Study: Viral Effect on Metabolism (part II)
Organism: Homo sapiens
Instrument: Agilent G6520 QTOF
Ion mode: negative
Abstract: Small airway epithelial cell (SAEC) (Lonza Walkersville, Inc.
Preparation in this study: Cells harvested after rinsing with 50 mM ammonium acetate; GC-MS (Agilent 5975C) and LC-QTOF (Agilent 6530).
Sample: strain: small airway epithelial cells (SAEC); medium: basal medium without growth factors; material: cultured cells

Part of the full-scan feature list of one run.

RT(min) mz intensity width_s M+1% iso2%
16.29 242.967 2.9e3 11 - -
16.29 475.299 1.1e3 10 - -
16.31 226.993 2.7e3 13 - -
16.33 308.940 1.5e3 13 - -
16.33 881.025 1.2e3 110 - -
16.34 227.201 1.8e3 191 - -
16.36 122.133 1.5e3 17 - -
16.36 608.383 1.2e3 60 - -
16.46 359.200 1.2e3 13 - -
16.46 156.952 1.1e3 8 - -
16.48 588.074 3.2e3 11 18 -
16.48 423.273 1.4e3 43 - -
16.49 210.913 1.6e3 21 - -
16.49 134.972 1.3e3 36 - -
16.49 253.217 1.2e3 211 - -
16.49 475.295 1.1e3 20 - -
16.49 477.331 1.1e3 15 - -
16.51 249.015 3.2e3 25 - -
16.51 626.046 1.4e3 10 - -
16.53 365.235 1.6e3 28 - -
16.53 445.287 1.2e3 47 - -
16.53 196.993 1.2e3 21 - -
16.54 194.940 2.1e3 106 - -
16.54 430.250 1.2e3 32 - -
16.56 192.902 1.1e3 22 - -
16.56 417.269 1.1e3 24 - -
16.58 255.024 1.2e3 25 - -
16.63 176.980 1.2e3 21 - -
16.63 487.278 1.1e3 19 - -
16.64 78.959 3.4e3 19 - -
16.68 176.935 1.2e3 13 - -
16.68 235.180 1.1e3 33 - -
16.69 531.274 2.0e3 22 37 -
16.69 234.913 1.8e3 18 - -
16.69 505.260 1.6e3 18 32 -
16.69 216.928 1.6e3 16 - -
16.69 365.234 1.5e3 5 - -
16.69 134.926 1.2e3 14 - -
16.69 198.915 1.1e3 12 - -
16.71 291.030 2.1e3 16 - -
16.71 307.074 1.2e3 21 - -
16.73 295.001 1.2e3 20 - -
16.73 230.994 1.1e3 14 - -
16.74 194.941 2.3e3 24 - -
16.76 118.952 2.6e3 18 - -
16.76 196.927 1.9e3 20 - -
16.78 463.292 1.7e3 7 - -
16.78 132.998 1.5e3 41 - -
16.78 256.892 1.1e3 15 - -
16.79 181.009 1.9e3 15 - -
16.81 655.107 1.2e3 12 - -
16.83 649.099 2.8e3 11 - -
16.83 317.057 2.7e3 10 16 -
16.83 134.970 1.3e3 5 - -
16.83 305.569 1.2e3 11 - -
16.84 237.091 1.6e3 67 - -
16.84 671.083 1.2e3 13 - -
16.84 339.037 1.2e3 10 - -
16.84 418.251 1.1e3 43 - -
16.84 176.932 1.1e3 19 - -
16.88 247.058 3.0e3 48 - -
16.88 337.233 1.1e3 76 - -
16.89 291.034 1.2e3 17 - -
16.89 474.285 1.2e3 46 - -
16.91 477.329 1.1e3 18 - -
16.91 419.268 1.1e3 6 - -
16.94 417.268 1.3e3 67 - -
16.96 365.231 1.7e3 43 - -
16.96 487.283 1.2e3 16 - -
16.99 132.997 1.4e3 35 - -
16.99 475.293 1.2e3 6 - -
16.99 116.999 1.2e3 75 - -
17.04 384.031 2.7e3 11 25 -
17.04 609.353 1.7e3 210 - -
17.04 347.211 1.3e3 33 - -
17.09 263.038 1.5e3 37 - -
17.09 400.006 1.3e3 13 - -
17.11 194.906 1.8e3 6 - -
17.11 462.284 1.2e3 7 - -
17.14 624.406 1.3e3 211 - -
17.16 325.017 1.1e3 31 - -
17.16 419.265 1.1e3 8 - -
17.18 220.888 2.1e3 38 - -
17.23 591.335 1.5e3 54 - -
17.23 461.292 1.5e3 13 - -
17.23 275.104 1.4e3 60 - -
17.23 423.280 1.4e3 29 - -
17.26 261.072 1.4e3 13 - -
17.28 269.042 1.3e3 17 - -
17.28 375.180 1.3e3 29 - -
17.28 271.019 1.3e3 12 - -
17.29 347.209 1.1e3 6 - -
17.29 477.329 1.1e3 8 - -
17.31 194.939 3.0e3 43 - -
17.31 176.982 1.2e3 35 - -
17.31 271.083 1.1e3 34 - -
17.33 186.993 1.7e3 16 - -
17.33 253.072 1.5e3 78 - -
17.34 202.054 1.5e3 77 - -
17.34 186.997 1.5e3 14 - -
17.36 432.266 1.6e3 134 - -
17.38 249.019 2.9e3 76 - -
17.38 461.290 1.8e3 16 - -
17.38 303.081 1.6e3 11 - -
17.41 174.059 1.8e3 137 - -
17.41 325.019 1.2e3 21 - -
17.41 409.279 1.1e3 87 - -
17.43 599.377 1.9e3 475 - -
17.43 423.282 1.6e3 8 - -
17.43 517.279 1.1e3 40 - -
17.44 609.347 1.5e3 9 52 -
17.44 359.201 1.2e3 75 - -
17.44 278.154 1.1e3 64 - -
17.46 418.253 1.2e3 47 - -
17.48 304.078 3.2e3 11 - -
17.49 515.291 1.1e3 7 - -
17.51 435.285 3.0e3 261 - -
17.51 489.278 2.0e3 85 - -
17.51 220.888 1.8e3 74 - -
17.51 475.298 1.5e3 86 - -
17.51 132.997 1.3e3 13 - -
17.51 292.890 1.2e3 60 - -
17.53 209.069 1.7e3 110 - -
17.53 196.995 1.5e3 49 - -
17.53 423.275 1.4e3 9 - -
17.54 487.280 1.8e3 104 - -
17.54 514.297 1.2e3 53 - -
17.56 255.089 1.6e3 15 - -
17.56 116.070 1.4e3 8 - -
17.56 336.898 1.3e3 71 - -
17.58 263.039 1.5e3 12 - -
17.58 608.382 1.2e3 148 - -
17.58 515.286 1.1e3 26 - -
17.59 253.067 1.4e3 26 - -
17.61 304.170 1.3e3 51 - -
17.63 423.279 1.1e3 5 - -
17.64 461.285 1.7e3 23 - -
17.64 344.076 1.5e3 15 - -
17.64 235.181 1.3e3 113 - -
17.68 463.290 1.9e3 45 - -
17.68 196.992 1.2e3 5 - -
17.69 375.178 1.3e3 23 - -
17.71 347.211 1.5e3 162 - -
17.74 463.284 1.5e3 8 - -
17.76 134.036 2.1e3 12 - -
17.76 301.013 1.8e3 11 - -
17.76 297.003 1.4e3 9 - -
17.78 196.036 2.0e3 11 - -
17.78 152.044 1.2e3 12 - -
17.78 132.998 1.2e3 5 - -
17.79 422.086 3.7e3 10 24 -
17.79 193.050 2.9e3 7 - -
17.79 219.019 2.6e3 10 - -
17.79 212.997 2.3e3 13 - -
17.79 294.993 2.0e3 12 - -
17.79 116.069 1.9e3 14 - -
17.79 234.993 1.8e3 13 - -
17.79 204.033 1.5e3 9 - -
17.79 179.028 1.3e3 9 - -
17.81 489.283 1.7e3 7 - -
17.81 411.072 1.4e3 9 - -
17.81 425.090 1.2e3 10 - -
17.83 129.019 1.9e3 11 - -
17.84 192.067 1.5e3 33 - -
17.86 445.286 1.1e3 57 - -
17.88 742.067 3.1e3 12 29 -
17.88 620.019 1.5e3 9 - -
17.88 780.028 1.3e3 60 - -
17.88 112.985 1.1e3 16 - -
17.89 253.071 1.3e3 24 - -
17.89 474.280 1.1e3 12 - -
17.91 463.291 1.9e3 16 33 -
17.91 215.035 1.1e3 59 - -
17.96 402.993 1.2e3 10 - -
17.96 271.019 1.1e3 6 - -
17.98 435.286 3.1e3 124 - -
17.98 285.047 3.1e3 12 - -
17.98 448.268 1.7e3 13 - -
17.98 176.981 1.3e3 36 - -
17.98 415.280 1.1e3 15 - -
17.99 274.055 1.1e3 16 - -
18.01 249.023 2.5e3 13 - -
18.01 582.369 2.4e3 226 - -
18.01 601.007 1.9e3 10 - -
18.01 391.250 1.6e3 294 - -
18.03 247.054 3.3e3 28 - -
18.03 489.276 1.9e3 19 - -
18.04 188.940 2.2e3 63 - -
18.04 271.023 1.4e3 21 - -
18.04 474.287 1.2e3 4 - -
18.04 375.175 1.2e3 8 - -
18.06 477.324 1.2e3 10 - -
18.08 423.273 1.4e3 8 - -
18.08 325.018 1.4e3 26 - -
18.09 432.266 1.5e3 81 - -
18.09 514.299 1.2e3 39 - -
18.11 292.890 1.3e3 28 - -
18.11 206.969 1.2e3 10 - -
18.13 184.986 3.0e3 13 - -
18.13 365.230 1.7e3 13 - -
